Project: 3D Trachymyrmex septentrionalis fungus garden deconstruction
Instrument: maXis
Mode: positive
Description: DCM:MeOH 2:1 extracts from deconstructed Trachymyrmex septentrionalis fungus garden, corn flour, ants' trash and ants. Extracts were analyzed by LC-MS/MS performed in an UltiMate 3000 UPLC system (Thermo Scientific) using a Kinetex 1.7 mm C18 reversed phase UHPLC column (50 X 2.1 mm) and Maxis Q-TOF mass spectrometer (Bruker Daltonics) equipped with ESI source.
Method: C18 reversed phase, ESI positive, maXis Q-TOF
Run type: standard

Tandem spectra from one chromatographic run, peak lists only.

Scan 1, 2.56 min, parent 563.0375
mz_values = { 363.009, 344.998, 311.023, 295.010, 294.015, 293.013, 271.032, 204.045, 156.012, 108.047 };
intensity_values = { 0.19, 0.07, 0.08, 0.13, 0.14, 1.00, 0.07, 0.05, 0.11, 0.04 };

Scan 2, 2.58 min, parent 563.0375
mz_values = { 364.012, 363.010, 345.000, 311.026, 295.014, 294.018, 293.013, 271.032, 156.012, 108.045 };
intensity_values = { 0.03, 0.13, 0.06, 0.03, 0.08, 0.10, 1.00, 0.07, 0.12, 0.03 };

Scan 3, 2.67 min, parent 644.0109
mz_values = { 644.016, 639.972, 619.945, 603.031, 602.026, 582.009, 562.010, 521.993, 518.005, 455.990 };
intensity_values = { 0.39, 0.09, 0.05, 0.11, 1.00, 0.07, 0.08, 0.05, 0.06, 0.13 };

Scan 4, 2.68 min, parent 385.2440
mz_values = { 332.221, 273.166, 272.159, 271.954, 254.107, 216.141, 215.139, 169.132, 155.083, 127.089 };
intensity_values = { 0.08, 0.06, 0.15, 0.06, 0.05, 0.23, 1.00, 0.14, 0.26, 0.17 };

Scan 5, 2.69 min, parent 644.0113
mz_values = { 644.010, 637.976, 604.033, 603.012, 602.022, 582.016, 562.011, 539.998, 455.986, 393.973 };
intensity_values = { 0.76, 0.13, 0.08, 0.17, 1.00, 0.17, 0.09, 0.11, 0.08, 0.12 };

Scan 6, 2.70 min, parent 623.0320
mz_values = { 623.032, 558.017, 540.006, 477.989, 475.993, 455.988, 415.972, 413.977, 393.971, 331.953 };
intensity_values = { 1.00, 0.31, 0.94, 0.35, 0.21, 0.17, 0.13, 0.13, 0.19, 0.11 };

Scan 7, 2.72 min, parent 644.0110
mz_values = { 644.010, 637.970, 603.032, 602.021, 582.009, 562.016, 541.999, 540.011, 518.002, 455.979 };
intensity_values = { 0.46, 0.06, 0.14, 1.00, 0.08, 0.13, 0.15, 0.06, 0.07, 0.09 };

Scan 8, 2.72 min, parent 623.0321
mz_values = { 623.032, 558.017, 541.007, 540.006, 477.989, 475.993, 455.988, 415.972, 413.977, 393.971 };
intensity_values = { 1.00, 0.33, 0.13, 0.98, 0.38, 0.24, 0.17, 0.14, 0.13, 0.20 };

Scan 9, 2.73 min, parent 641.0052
mz_values = { 641.002, 619.993, 604.041, 603.024, 602.021, 582.021, 539.981, 538.017, 518.002, 477.974 };
intensity_values = { 0.15, 0.06, 0.04, 0.11, 1.00, 0.04, 0.04, 0.04, 0.06, 0.04 };

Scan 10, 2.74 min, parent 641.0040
mz_values = { 640.995, 622.030, 617.948, 604.022, 603.024, 602.022, 582.022, 562.008, 540.013, 518.023 };
intensity_values = { 0.10, 0.04, 0.04, 0.06, 0.16, 1.00, 0.10, 0.04, 0.04, 0.04 };

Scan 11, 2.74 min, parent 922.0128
mz_values = { 922.013, 644.021, 622.038, 594.959, 518.004, 301.074, 296.905, 266.875, 184.989, 162.056 };
intensity_values = { 1.00, 0.09, 0.07, 0.04, 0.04, 0.12, 0.04, 0.04, 0.04, 0.05 };

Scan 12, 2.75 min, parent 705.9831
mz_values = { 705.981, 646.008, 645.008, 644.010, 622.040, 602.020, 582.240, 555.921, 475.986, 314.102 };
intensity_values = { 0.32, 0.07, 0.07, 1.00, 0.10, 0.33, 0.07, 0.06, 0.07, 0.05 };

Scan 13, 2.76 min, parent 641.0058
mz_values = { 641.002, 623.018, 622.029, 603.039, 602.023, 582.018, 562.001, 540.012, 518.010, 496.979 };
intensity_values = { 0.13, 0.03, 0.05, 0.13, 1.00, 0.06, 0.05, 0.03, 0.04, 0.03 };

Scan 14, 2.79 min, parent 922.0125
mz_values = { 922.011, 905.625, 697.991, 652.570, 644.016, 605.959, 539.379, 302.084, 301.147, 285.926 };
intensity_values = { 1.00, 0.06, 0.04, 0.06, 0.06, 0.05, 0.04, 0.06, 0.07, 0.04 };

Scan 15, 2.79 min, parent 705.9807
mz_values = { 705.987, 685.969, 677.981, 646.019, 645.016, 644.012, 622.027, 602.023, 582.011, 581.970 };
intensity_values = { 0.46, 0.14, 0.07, 0.08, 0.14, 1.00, 0.07, 0.47, 0.10, 0.07 };

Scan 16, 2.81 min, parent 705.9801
mz_values = { 687.993, 685.999, 645.012, 644.014, 602.013, 582.016, 507.762, 446.993, 338.209, 300.987 };
intensity_values = { 0.05, 0.13, 0.20, 1.00, 0.33, 0.06, 0.06, 0.06, 0.06, 0.06 };

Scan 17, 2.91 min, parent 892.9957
mz_values = { 628.989, 627.986, 626.992, 625.991, 624.989, 606.977, 376.996, 307.002, 287.017, 285.021 };
intensity_values = { 0.29, 0.23, 0.71, 0.32, 1.00, 0.24, 0.21, 0.25, 0.39, 0.84 };

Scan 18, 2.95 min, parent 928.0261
mz_values = { 650.965, 644.014, 627.993, 625.887, 329.995, 310.992, 308.999, 308.009, 307.002, 305.175 };
intensity_values = { 0.04, 0.16, 0.04, 0.04, 0.04, 0.05, 0.28, 0.09, 1.00, 0.04 };

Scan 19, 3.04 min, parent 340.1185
mz_values = { 340.115, 331.206, 283.078, 282.078, 259.082, 254.042, 227.044, 210.050, 182.058, 143.115 };
intensity_values = { 0.10, 0.08, 0.25, 1.00, 0.06, 0.11, 0.07, 0.11, 0.10, 0.07 };

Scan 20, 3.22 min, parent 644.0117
mz_values = { 644.014, 639.970, 603.021, 602.023, 601.946, 582.011, 562.017, 518.008, 435.986, 288.938 };
intensity_values = { 0.73, 0.09, 0.23, 1.00, 0.10, 0.22, 0.11, 0.16, 0.11, 0.08 };

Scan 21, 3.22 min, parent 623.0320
mz_values = { 623.032, 558.015, 541.009, 540.006, 477.990, 475.992, 455.986, 415.973, 413.977, 393.970 };
intensity_values = { 1.00, 0.31, 0.12, 0.97, 0.35, 0.20, 0.19, 0.13, 0.13, 0.20 };

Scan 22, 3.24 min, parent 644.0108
mz_values = { 644.013, 639.960, 603.024, 602.021, 583.023, 582.018, 542.004, 540.013, 519.014, 415.982 };
intensity_values = { 0.62, 0.10, 0.14, 1.00, 0.08, 0.16, 0.07, 0.07, 0.06, 0.07 };

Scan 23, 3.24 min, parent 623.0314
mz_values = { 623.032, 558.017, 541.010, 540.005, 477.989, 475.993, 455.987, 415.972, 413.976, 393.971 };
intensity_values = { 1.00, 0.32, 0.11, 0.97, 0.38, 0.22, 0.19, 0.11, 0.15, 0.20 };

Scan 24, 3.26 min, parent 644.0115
mz_values = { 644.015, 641.001, 637.970, 603.012, 602.021, 542.007, 539.995, 521.986, 518.004, 270.975 };
intensity_values = { 0.70, 0.08, 0.08, 0.20, 1.00, 0.06, 0.06, 0.09, 0.06, 0.15 };

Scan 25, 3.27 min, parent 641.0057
mz_values = { 641.001, 637.978, 622.048, 603.021, 602.023, 582.017, 542.008, 540.012, 538.012, 518.011 };
intensity_values = { 0.26, 0.06, 0.06, 0.16, 1.00, 0.17, 0.04, 0.08, 0.07, 0.07 };

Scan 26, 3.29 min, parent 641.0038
mz_values = { 622.014, 619.952, 617.989, 603.028, 602.023, 582.013, 561.980, 540.001, 477.999, 351.947 };
intensity_values = { 0.05, 0.03, 0.03, 0.12, 1.00, 0.09, 0.03, 0.05, 0.03, 0.03 };

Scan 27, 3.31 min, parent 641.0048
mz_values = { 641.006, 603.028, 602.019, 582.053, 540.903, 540.005, 538.012, 517.991, 455.985, 393.973 };
intensity_values = { 0.04, 0.16, 1.00, 0.03, 0.03, 0.03, 0.06, 0.03, 0.04, 0.04 };

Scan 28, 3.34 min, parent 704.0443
mz_values = { 685.970, 659.972, 646.012, 645.017, 644.008, 622.037, 602.027, 521.627, 393.975, 289.946 };
intensity_values = { 0.07, 0.08, 0.07, 0.25, 1.00, 0.12, 0.12, 0.07, 0.08, 0.09 };

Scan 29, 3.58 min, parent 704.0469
mz_values = { 645.020, 644.962, 644.007, 640.992, 622.027, 602.016, 564.750, 295.167, 136.082, 128.949 };
intensity_values = { 0.15, 0.13, 1.00, 0.07, 0.12, 0.35, 0.07, 0.08, 0.08, 0.08 };

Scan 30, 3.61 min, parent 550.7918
mz_values = { 548.050, 365.215, 337.222, 252.137, 235.147, 230.113, 217.141, 213.083, 155.083, 136.075 };
intensity_values = { 0.10, 0.18, 0.23, 0.16, 0.11, 1.00, 0.09, 0.14, 0.21, 0.11 };

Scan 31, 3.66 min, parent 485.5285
mz_values = { 387.047, 386.048, 385.047, 370.020, 367.036, 312.084, 311.082, 218.021, 156.077, 156.012 };
intensity_values = { 0.06, 0.11, 1.00, 0.06, 0.09, 0.08, 0.67, 0.05, 0.15, 0.15 };

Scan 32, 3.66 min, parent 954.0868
mz_values = { 661.135, 659.096, 644.135, 508.134, 385.052, 355.044, 334.073, 334.034, 333.062, 311.080 };
intensity_values = { 0.13, 0.11, 0.10, 0.11, 0.13, 0.13, 0.13, 0.10, 1.00, 0.33 };

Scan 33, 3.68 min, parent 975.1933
mz_values = { 733.493, 678.089, 357.039, 356.047, 355.044, 334.067, 333.062, 311.079 };
intensity_values = { 0.02, 0.02, 0.06, 0.24, 1.00, 0.04, 0.17, 0.02 };

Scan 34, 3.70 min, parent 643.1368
mz_values = { 637.973, 603.026, 602.025, 582.010, 539.995, 538.004, 517.997, 385.057, 334.056, 333.065 };
intensity_values = { 0.13, 0.16, 1.00, 0.08, 0.09, 0.08, 0.06, 0.07, 0.07, 0.64 };

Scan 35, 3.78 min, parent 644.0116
mz_values = { 644.008, 637.977, 603.024, 602.023, 601.959, 518.004, 455.975, 393.971, 332.941, 212.914 };
intensity_values = { 0.81, 0.10, 0.25, 1.00, 0.11, 0.15, 0.09, 0.11, 0.11, 0.08 };

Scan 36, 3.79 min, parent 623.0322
mz_values = { 623.032, 558.016, 541.007, 540.006, 477.990, 475.992, 455.987, 415.971, 413.976, 393.970 };
intensity_values = { 0.95, 0.36, 0.13, 1.00, 0.36, 0.22, 0.21, 0.13, 0.15, 0.23 };

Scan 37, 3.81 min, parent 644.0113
mz_values = { 644.008, 639.967, 637.975, 619.962, 603.021, 602.028, 582.011, 540.005, 518.002, 393.971 };
intensity_values = { 0.58, 0.08, 0.09, 0.13, 0.15, 1.00, 0.25, 0.09, 0.17, 0.07 };

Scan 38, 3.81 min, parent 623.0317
mz_values = { 623.032, 558.016, 541.006, 540.006, 477.988, 475.992, 455.987, 415.973, 413.976, 393.971 };
intensity_values = { 0.99, 0.34, 0.12, 1.00, 0.41, 0.22, 0.21, 0.13, 0.13, 0.22 };

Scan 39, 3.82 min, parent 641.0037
mz_values = { 641.004, 637.967, 622.027, 603.024, 602.026, 540.008, 518.011, 513.232, 459.786, 458.911 };
intensity_values = { 0.18, 0.07, 0.06, 0.13, 1.00, 0.09, 0.05, 0.04, 0.04, 0.05 };

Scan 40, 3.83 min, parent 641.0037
mz_values = { 641.002, 622.033, 604.029, 603.018, 602.022, 582.017, 540.007, 477.975, 435.986, 337.202 };
intensity_values = { 0.17, 0.08, 0.06, 0.10, 1.00, 0.11, 0.09, 0.05, 0.06, 0.05 };

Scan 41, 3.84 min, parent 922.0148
mz_values = { 922.013, 817.481, 644.001, 622.026, 603.284, 489.849, 442.808, 337.189, 306.189, 226.952 };
intensity_values = { 1.00, 0.06, 0.13, 0.12, 0.06, 0.06, 0.05, 0.05, 0.06, 0.05 };

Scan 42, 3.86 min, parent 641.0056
mz_values = { 622.039, 604.080, 603.029, 602.024, 582.028, 562.005, 542.000, 521.990, 435.977, 363.003 };
intensity_values = { 0.04, 0.03, 0.14, 1.00, 0.08, 0.04, 0.04, 0.03, 0.04, 0.03 };

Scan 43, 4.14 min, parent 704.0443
mz_values = { 646.001, 645.012, 644.007, 602.030, 599.258, 552.838, 439.058, 364.796, 220.036, 200.135 };
intensity_values = { 0.06, 0.14, 1.00, 0.21, 0.05, 0.07, 0.06, 0.06, 0.06, 0.05 };

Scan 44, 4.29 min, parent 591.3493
mz_values = { 279.194, 278.190, 234.137, 233.132, 191.087, 105.071 };
intensity_values = { 0.20, 1.00, 0.04, 0.23, 0.02, 0.03 };

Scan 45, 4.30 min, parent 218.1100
mz_values = { 218.108, 216.091, 215.086, 204.089, 203.086, 202.079, 198.137, 196.938, 191.093, 141.068 };
intensity_values = { 0.26, 0.09, 0.16, 0.12, 1.00, 0.74, 0.03, 0.04, 0.06, 0.03 };

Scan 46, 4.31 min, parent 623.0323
mz_values = { 623.032, 558.015, 541.008, 540.006, 477.989, 475.994, 455.986, 415.974, 413.977, 393.970 };
intensity_values = { 0.89, 0.31, 0.10, 1.00, 0.37, 0.21, 0.18, 0.13, 0.14, 0.23 };

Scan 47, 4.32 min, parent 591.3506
mz_values = { 280.196, 279.193, 278.190, 234.137, 233.133, 191.084, 155.087, 117.072 };
intensity_values = { 0.03, 0.20, 1.00, 0.05, 0.21, 0.04, 0.03, 0.06 };

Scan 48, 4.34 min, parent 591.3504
mz_values = { 495.168, 388.105, 331.214, 308.042, 279.194, 278.189, 234.134, 233.132, 179.083, 117.069 };
intensity_values = { 0.05, 0.05, 0.07, 0.08, 0.24, 1.00, 0.16, 0.19, 0.11, 0.07 };

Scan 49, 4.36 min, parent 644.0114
mz_values = { 644.010, 640.976, 639.964, 622.025, 603.016, 602.023, 582.014, 517.995, 455.989, 435.981 };
intensity_values = { 1.00, 0.13, 0.09, 0.09, 0.30, 0.91, 0.19, 0.16, 0.08, 0.11 };

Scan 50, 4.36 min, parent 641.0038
mz_values = { 603.026, 602.024, 582.020, 558.931, 520.009, 518.012, 397.978, 353.198, 331.026, 310.995 };
intensity_values = { 0.09, 1.00, 0.08, 0.03, 0.05, 0.05, 0.04, 0.04, 0.03, 0.03 };

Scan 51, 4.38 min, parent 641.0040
mz_values = { 640.995, 631.019, 622.033, 603.021, 602.021, 582.018, 540.015, 518.008, 419.114, 230.017 };
intensity_values = { 0.16, 0.06, 0.05, 0.17, 1.00, 0.08, 0.07, 0.08, 0.05, 0.05 };

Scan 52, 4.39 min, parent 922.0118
mz_values = { 922.011, 879.951, 809.059, 789.984, 768.002, 455.945, 303.107 };
intensity_values = { 1.00, 0.05, 0.04, 0.10, 0.05, 0.04, 0.05 };

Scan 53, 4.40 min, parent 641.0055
mz_values = { 641.013, 603.047, 603.025, 602.016, 583.003, 582.014, 562.011, 499.000, 475.989, 456.898 };
intensity_values = { 0.12, 0.11, 0.12, 1.00, 0.05, 0.07, 0.05, 0.05, 0.06, 0.04 };

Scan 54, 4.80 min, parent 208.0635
mz_values = { 185.125, 184.969, 184.110, 181.096, 147.082, 111.047 };
intensity_values = { 0.18, 0.13, 1.00, 0.13, 0.18, 0.17 };

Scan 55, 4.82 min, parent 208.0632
mz_values = { 191.111, 184.112, 166.076, 151.041, 137.132, 97.090 };
intensity_values = { 0.23, 1.00, 0.32, 0.27, 0.32, 0.23 };

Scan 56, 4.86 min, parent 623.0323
mz_values = { 623.033, 558.017, 541.008, 540.006, 477.989, 475.994, 455.987, 415.973, 413.976, 393.970 };
intensity_values = { 0.98, 0.31, 0.12, 1.00, 0.38, 0.21, 0.19, 0.14, 0.15, 0.20 };

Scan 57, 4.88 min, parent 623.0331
mz_values = { 623.031, 558.017, 540.006, 477.989, 475.994, 455.988, 415.973, 413.978, 393.971, 331.954 };
intensity_values = { 0.88, 0.35, 1.00, 0.40, 0.22, 0.20, 0.15, 0.17, 0.25, 0.11 };

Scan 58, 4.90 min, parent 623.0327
mz_values = { 623.032, 558.015, 540.006, 477.990, 475.994, 455.986, 415.971, 413.978, 393.971, 331.952 };
intensity_values = { 0.91, 0.32, 1.00, 0.41, 0.21, 0.19, 0.12, 0.14, 0.22, 0.12 };

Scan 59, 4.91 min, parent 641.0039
mz_values = { 622.011, 603.023, 602.027, 601.937, 582.017, 540.010, 520.006, 480.013, 368.967, 218.961 };
intensity_values = { 0.08, 0.19, 1.00, 0.06, 0.07, 0.07, 0.12, 0.09, 0.06, 0.07 };

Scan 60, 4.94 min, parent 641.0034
mz_values = { 640.998, 622.026, 603.048, 602.023, 582.011, 517.998, 476.993, 414.013, 322.106, 266.927 };
intensity_values = { 0.10, 0.10, 0.10, 1.00, 0.10, 0.10, 0.08, 0.07, 0.07, 0.07 };

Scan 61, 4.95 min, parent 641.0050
mz_values = { 641.003, 638.994, 617.976, 603.039, 602.023, 582.030, 558.025, 518.014, 449.139, 393.969 };
intensity_values = { 0.15, 0.07, 0.07, 0.08, 1.00, 0.08, 0.07, 0.08, 0.07, 0.10 };

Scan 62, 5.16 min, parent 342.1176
mz_values = { 334.098, 333.117, 316.083, 287.110, 286.106, 270.103, 269.100, 268.098, 212.108, 184.111 };
intensity_values = { 0.12, 0.03, 0.07, 0.08, 0.30, 0.05, 0.18, 1.00, 0.06, 0.03 };

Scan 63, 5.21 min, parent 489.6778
mz_values = { 489.679, 388.105, 343.120, 342.118, 334.105, 333.111, 328.102, 319.097, 314.086, 268.097 };
intensity_values = { 0.06, 0.07, 0.11, 1.00, 0.06, 0.36, 0.37, 0.10, 0.13, 0.16 };

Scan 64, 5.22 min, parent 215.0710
mz_values = { 213.115, 212.107, 190.121, 190.053, 184.114, 147.082, 146.059, 121.022, 107.051, 103.007 };
intensity_values = { 0.20, 1.00, 0.31, 0.34, 0.55, 0.22, 0.26, 0.40, 0.21, 0.19 };

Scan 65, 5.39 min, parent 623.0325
mz_values = { 623.033, 558.017, 541.009, 540.006, 477.989, 475.991, 455.988, 415.973, 413.977, 393.969 };
intensity_values = { 0.87, 0.32, 0.11, 1.00, 0.35, 0.22, 0.21, 0.14, 0.13, 0.22 };

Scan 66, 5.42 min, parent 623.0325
mz_values = { 623.032, 558.016, 540.006, 477.989, 475.994, 455.987, 415.973, 413.978, 393.970, 331.954 };
intensity_values = { 0.93, 0.36, 1.00, 0.41, 0.21, 0.21, 0.15, 0.16, 0.25, 0.13 };

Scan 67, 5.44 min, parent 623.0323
mz_values = { 623.032, 558.016, 541.010, 540.007, 477.989, 475.994, 455.987, 415.973, 413.976, 393.970 };
intensity_values = { 0.89, 0.34, 0.13, 1.00, 0.40, 0.26, 0.20, 0.15, 0.15, 0.23 };

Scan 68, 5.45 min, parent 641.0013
mz_values = { 640.998, 603.029, 602.023, 582.032, 562.014, 463.947, 362.997, 293.220, 291.271, 249.993 };
intensity_values = { 0.14, 0.10, 1.00, 0.10, 0.09, 0.09, 0.09, 0.09, 0.10, 0.09 };

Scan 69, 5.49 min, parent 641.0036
mz_values = { 641.003, 603.026, 602.026, 601.881, 582.025, 562.026, 478.009, 437.254, 374.225, 371.042 };
intensity_values = { 0.30, 0.14, 1.00, 0.11, 0.11, 0.10, 0.18, 0.10, 0.11, 0.11 };

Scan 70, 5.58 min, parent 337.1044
mz_values = { 337.106, 331.222, 263.164, 256.894, 196.900, 184.118, 158.961, 145.057, 105.035, 99.986 };
intensity_values = { 1.00, 0.11, 0.06, 0.05, 0.05, 0.08, 0.06, 0.06, 0.09, 0.05 };

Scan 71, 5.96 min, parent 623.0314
mz_values = { 623.032, 558.017, 541.009, 540.006, 477.989, 475.994, 455.989, 415.971, 413.977, 393.971 };
intensity_values = { 0.89, 0.33, 0.12, 1.00, 0.40, 0.27, 0.19, 0.16, 0.15, 0.19 };

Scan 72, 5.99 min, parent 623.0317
mz_values = { 623.032, 558.018, 541.010, 540.006, 477.990, 475.994, 455.987, 415.974, 413.977, 393.969 };
intensity_values = { 0.83, 0.33, 0.13, 1.00, 0.36, 0.20, 0.20, 0.13, 0.13, 0.22 };

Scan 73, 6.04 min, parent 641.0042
mz_values = { 641.008, 602.023, 540.021, 371.156, 311.258, 242.924, 190.970, 161.011, 156.038, 147.073 };
intensity_values = { 0.29, 1.00, 0.30, 0.25, 0.25, 0.26, 0.23, 0.23, 0.22, 0.30 };

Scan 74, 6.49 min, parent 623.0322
mz_values = { 623.033, 558.017, 540.005, 477.989, 475.993, 455.988, 415.972, 413.978, 393.970, 331.954 };
intensity_values = { 0.91, 0.38, 1.00, 0.41, 0.23, 0.20, 0.14, 0.15, 0.23, 0.13 };

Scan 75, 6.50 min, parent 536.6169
mz_values = { 536.610, 504.181, 285.326, 284.339, 283.282, 162.078 };
intensity_values = { 1.00, 0.05, 0.05, 0.12, 0.08, 0.04 };

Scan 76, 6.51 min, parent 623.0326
mz_values = { 623.031, 558.016, 541.009, 540.006, 477.988, 475.992, 455.987, 415.971, 413.976, 393.971 };
intensity_values = { 0.86, 0.33, 0.11, 1.00, 0.39, 0.23, 0.22, 0.14, 0.17, 0.25 };

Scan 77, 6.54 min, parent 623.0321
mz_values = { 623.033, 558.018, 541.011, 540.007, 477.989, 475.993, 455.986, 415.974, 393.970, 331.955 };
intensity_values = { 0.94, 0.35, 0.14, 1.00, 0.33, 0.25, 0.21, 0.14, 0.25, 0.15 };

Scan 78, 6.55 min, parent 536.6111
mz_values = { 536.609, 497.302, 284.329, 282.289, 235.099, 216.877, 202.114, 193.006, 123.081 };
intensity_values = { 1.00, 0.03, 0.08, 0.04, 0.03, 0.04, 0.05, 0.04, 0.04 };

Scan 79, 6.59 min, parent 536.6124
mz_values = { 536.608, 420.173, 336.223, 306.930, 282.289, 219.054, 158.020 };
intensity_values = { 1.00, 0.05, 0.04, 0.04, 0.04, 0.05, 0.04 };

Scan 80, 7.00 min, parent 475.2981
mz_values = { 364.178, 363.169, 309.120, 308.117, 307.110, 253.059, 252.048, 251.046, 202.103, 147.108 };
intensity_values = { 0.11, 0.57, 0.04, 0.14, 0.90, 0.07, 0.15, 1.00, 0.04, 0.06 };

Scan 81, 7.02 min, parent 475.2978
mz_values = { 419.241, 365.175, 364.175, 363.171, 308.110, 307.107, 252.048, 251.047, 175.008, 171.009 };
intensity_values = { 0.03, 0.02, 0.09, 0.52, 0.11, 0.79, 0.16, 1.00, 0.04, 0.02 };

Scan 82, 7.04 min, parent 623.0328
mz_values = { 623.032, 558.016, 540.005, 477.990, 475.992, 455.987, 415.971, 413.976, 393.969, 331.954 };
intensity_values = { 0.91, 0.33, 1.00, 0.37, 0.23, 0.21, 0.14, 0.14, 0.24, 0.17 };

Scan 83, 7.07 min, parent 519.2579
mz_values = { 519.259, 395.370, 364.168, 363.180, 309.120, 307.115, 273.113, 251.053, 220.880, 172.030 };
intensity_values = { 1.00, 0.06, 0.08, 0.08, 0.05, 0.08, 0.05, 0.09, 0.06, 0.05 };

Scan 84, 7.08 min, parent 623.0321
mz_values = { 623.032, 558.017, 540.006, 477.990, 475.994, 455.987, 415.973, 413.977, 393.970, 331.956 };
intensity_values = { 0.94, 0.35, 1.00, 0.40, 0.26, 0.20, 0.15, 0.16, 0.21, 0.12 };

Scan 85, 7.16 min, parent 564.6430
mz_values = { 564.641, 562.614, 436.954, 311.271, 291.214, 232.967 };
intensity_values = { 1.00, 0.05, 0.03, 0.03, 0.04, 0.03 };

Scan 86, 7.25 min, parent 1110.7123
mz_values = { 1110.700, 948.661, 689.629, 684.631, 683.652, 446.079, 445.070, 283.019, 226.088, 200.946 };
intensity_values = { 0.08, 0.24, 0.09, 0.10, 0.14, 0.16, 1.00, 0.27, 0.07, 0.12 };

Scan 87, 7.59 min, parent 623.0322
mz_values = { 623.033, 558.016, 541.010, 540.006, 477.989, 475.995, 455.986, 415.973, 413.976, 393.971 };
intensity_values = { 0.97, 0.37, 0.12, 1.00, 0.46, 0.26, 0.19, 0.18, 0.17, 0.24 };

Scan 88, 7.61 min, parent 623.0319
mz_values = { 623.031, 558.016, 541.009, 540.006, 477.989, 475.993, 455.986, 413.976, 393.971, 331.953 };
intensity_values = { 0.99, 0.36, 0.13, 1.00, 0.39, 0.25, 0.20, 0.13, 0.24, 0.13 };

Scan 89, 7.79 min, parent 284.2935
mz_values = { 284.293, 269.160, 268.261, 240.278, 228.237, 214.182, 158.147, 102.092, 100.076, 95.092 };
intensity_values = { 1.00, 0.07, 0.06, 0.07, 0.09, 0.06, 0.07, 0.06, 0.17, 0.10 };

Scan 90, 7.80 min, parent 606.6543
mz_values = { 606.654, 604.667, 399.197, 323.324, 307.287, 295.180, 284.334, 281.138, 267.270, 173.134 };
intensity_values = { 1.00, 0.12, 0.05, 0.09, 0.06, 0.05, 0.06, 0.05, 0.07, 0.05 };

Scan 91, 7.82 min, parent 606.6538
mz_values = { 606.657, 604.665, 591.643, 590.666, 352.399, 323.333, 296.330, 295.002, 158.968, 142.951 };
intensity_values = { 1.00, 0.08, 0.06, 0.07, 0.11, 0.14, 0.25, 0.06, 0.05, 0.07 };

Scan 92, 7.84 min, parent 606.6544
mz_values = { 606.655, 354.364, 352.385, 323.336, 296.325, 287.161, 270.301, 163.160, 136.122, 127.092 };
intensity_values = { 1.00, 0.07, 0.09, 0.14, 0.08, 0.05, 0.07, 0.05, 0.05, 0.08 };

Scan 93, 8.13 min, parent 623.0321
mz_values = { 623.033, 558.018, 541.010, 540.006, 477.990, 475.994, 455.987, 415.973, 413.977, 393.972 };
intensity_values = { 0.92, 0.32, 0.13, 1.00, 0.41, 0.26, 0.18, 0.15, 0.19, 0.23 };

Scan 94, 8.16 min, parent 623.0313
mz_values = { 623.033, 558.016, 540.007, 477.991, 475.995, 455.988, 415.971, 413.978, 393.972, 331.953 };
intensity_values = { 0.95, 0.35, 1.00, 0.41, 0.24, 0.20, 0.13, 0.16, 0.27, 0.12 };

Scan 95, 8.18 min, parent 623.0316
mz_values = { 623.032, 558.016, 541.009, 540.005, 477.989, 475.992, 455.986, 415.970, 413.978, 393.970 };
intensity_values = { 0.95, 0.33, 0.10, 1.00, 0.41, 0.22, 0.18, 0.15, 0.15, 0.19 };

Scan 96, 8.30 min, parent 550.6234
mz_values = { 550.623, 534.593, 407.245, 297.333, 296.331, 268.271, 267.267, 196.171, 184.882, 95.084 };
intensity_values = { 1.00, 0.06, 0.05, 0.12, 0.18, 0.09, 0.28, 0.06, 0.06, 0.08 };

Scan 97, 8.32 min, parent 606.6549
mz_values = { 606.655, 604.664, 590.668, 352.391, 340.399, 324.368, 323.331, 296.332, 284.336, 267.268 };
intensity_values = { 1.00, 0.05, 0.05, 0.07, 0.05, 0.04, 0.10, 0.06, 0.04, 0.13 };

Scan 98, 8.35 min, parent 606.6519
mz_values = { 606.657, 604.676, 604.619, 589.651, 352.392, 323.331, 297.332, 296.341, 284.325, 267.268 };
intensity_values = { 1.00, 0.03, 0.04, 0.03, 0.04, 0.07, 0.03, 0.07, 0.04, 0.05 };

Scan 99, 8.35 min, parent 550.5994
mz_values = { 548.604, 534.582, 494.008, 312.360, 298.315, 297.344, 296.331, 284.328, 268.270, 267.267 };
intensity_values = { 0.32, 0.20, 0.20, 0.21, 0.28, 0.19, 1.00, 0.28, 0.19, 0.90 };

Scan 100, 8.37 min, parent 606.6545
mz_values = { 606.653, 604.654, 591.646, 590.654, 340.392, 323.329, 296.328, 268.271, 267.272, 105.038 };
intensity_values = { 1.00, 0.03, 0.04, 0.03, 0.03, 0.08, 0.06, 0.03, 0.11, 0.03 };

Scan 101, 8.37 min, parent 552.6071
mz_values = { 552.603, 550.627, 534.594, 356.384, 300.322, 298.338, 297.337, 296.331, 282.320, 267.267 };
intensity_values = { 0.54, 1.00, 0.11, 0.10, 0.13, 0.06, 0.11, 0.43, 0.05, 0.41 };

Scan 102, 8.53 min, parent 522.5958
mz_values = { 522.594, 520.588, 482.292, 481.287, 348.179, 296.325, 285.335, 269.302, 268.306, 184.887 };
intensity_values = { 1.00, 0.19, 0.08, 0.15, 0.05, 0.18, 0.05, 0.07, 0.16, 0.05 };

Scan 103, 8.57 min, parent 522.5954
mz_values = { 522.595, 520.578, 481.284, 352.386, 296.328, 282.314, 271.313, 270.317, 268.308, 184.890 };
intensity_values = { 1.00, 0.09, 0.05, 0.04, 0.11, 0.05, 0.05, 0.07, 0.05, 0.06 };

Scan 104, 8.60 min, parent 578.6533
mz_values = { 578.658, 576.645, 576.476, 324.367, 300.341, 297.331, 296.331, 295.301, 282.278, 270.317 };
intensity_values = { 1.00, 0.17, 0.07, 0.16, 0.14, 0.08, 0.14, 0.10, 0.16, 0.10 };

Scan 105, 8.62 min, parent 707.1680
mz_values = { 707.173, 551.332, 360.027, 357.066, 356.073, 299.061, 226.046, 225.047, 223.060, 167.056 };
intensity_values = { 1.00, 0.05, 0.09, 0.08, 0.07, 0.05, 0.06, 0.06, 0.06, 0.06 };

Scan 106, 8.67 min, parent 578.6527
mz_values = { 578.656, 576.632, 352.392, 340.389, 324.364, 300.326, 296.330, 270.314, 268.297, 267.126 };
intensity_values = { 1.00, 0.26, 0.13, 0.11, 0.16, 0.11, 0.10, 0.14, 0.14, 0.07 };

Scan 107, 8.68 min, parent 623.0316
mz_values = { 623.032, 620.704, 558.016, 540.005, 477.989, 475.992, 455.987, 415.972, 413.977, 393.970 };
intensity_values = { 0.91, 0.22, 0.32, 1.00, 0.43, 0.24, 0.20, 0.14, 0.13, 0.26 };

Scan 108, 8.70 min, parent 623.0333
mz_values = { 623.032, 620.706, 558.018, 540.006, 477.989, 475.992, 455.986, 415.975, 393.971, 331.954 };
intensity_values = { 0.95, 0.23, 0.33, 1.00, 0.44, 0.27, 0.24, 0.15, 0.21, 0.14 };

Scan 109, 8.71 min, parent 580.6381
mz_values = { 580.636, 578.650, 577.654, 300.329, 296.330, 296.310, 295.307, 285.322, 284.816, 282.276 };
intensity_values = { 0.81, 1.00, 0.06, 0.09, 0.12, 0.13, 0.08, 0.06, 0.08, 0.12 };

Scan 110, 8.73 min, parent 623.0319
mz_values = { 623.031, 620.706, 558.016, 540.006, 477.989, 475.992, 455.988, 413.976, 393.970, 331.954 };
intensity_values = { 0.97, 0.20, 0.33, 1.00, 0.39, 0.25, 0.20, 0.18, 0.24, 0.14 };

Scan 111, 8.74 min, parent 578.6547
mz_values = { 578.652, 576.646, 576.587, 340.385, 324.362, 299.301, 284.340, 271.321, 270.310, 268.304 };
intensity_values = { 1.00, 0.18, 0.09, 0.06, 0.07, 0.09, 0.07, 0.07, 0.09, 0.10 };

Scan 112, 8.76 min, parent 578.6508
mz_values = { 576.647, 399.203, 341.199, 326.379, 324.365, 298.341, 295.302, 270.314, 268.306, 239.236 };
intensity_values = { 1.00, 0.35, 0.35, 0.60, 0.75, 0.38, 0.33, 0.35, 0.56, 0.37 };

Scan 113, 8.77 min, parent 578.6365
mz_values = { 576.646, 562.637, 352.398, 326.384, 324.366, 312.358, 300.323, 296.333, 295.307, 268.297 };
intensity_values = { 1.00, 0.42, 0.51, 0.60, 0.50, 0.80, 0.61, 0.96, 0.49, 0.68 };

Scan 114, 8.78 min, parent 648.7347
mz_values = { 648.734, 646.726, 469.333, 437.661, 419.810, 348.209, 282.282, 277.181, 184.885, 96.084 };
intensity_values = { 1.00, 0.17, 0.07, 0.07, 0.07, 0.07, 0.07, 0.09, 0.09, 0.07 };

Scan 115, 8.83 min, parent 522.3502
mz_values = { 520.586, 310.102, 296.330, 282.327, 272.332, 272.293, 270.316, 268.300, 254.039, 253.047 };
intensity_values = { 1.00, 0.64, 0.91, 0.28, 0.32, 0.33, 0.52, 0.79, 0.37, 0.45 };

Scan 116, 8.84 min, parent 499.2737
mz_values = { 499.275, 497.278, 496.533, 478.516, 300.326, 296.332, 268.298, 240.271, 184.884, 184.210 };
intensity_values = { 1.00, 0.05, 0.04, 0.04, 0.12, 0.04, 0.04, 0.07, 0.04, 0.04 };

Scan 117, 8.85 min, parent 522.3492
mz_values = { 520.577, 366.146, 300.325, 299.109, 297.330, 296.329, 268.300, 253.040, 235.247, 111.850 };
intensity_values = { 1.00, 0.18, 0.27, 0.19, 0.18, 0.43, 0.56, 0.24, 0.22, 0.19 };

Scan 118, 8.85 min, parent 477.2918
mz_values = { 418.364, 365.171, 327.117, 310.104, 309.107, 271.053, 254.043, 253.043, 171.014, 147.117 };
intensity_values = { 0.05, 0.22, 0.08, 0.10, 0.42, 0.09, 0.18, 1.00, 0.06, 0.09 };
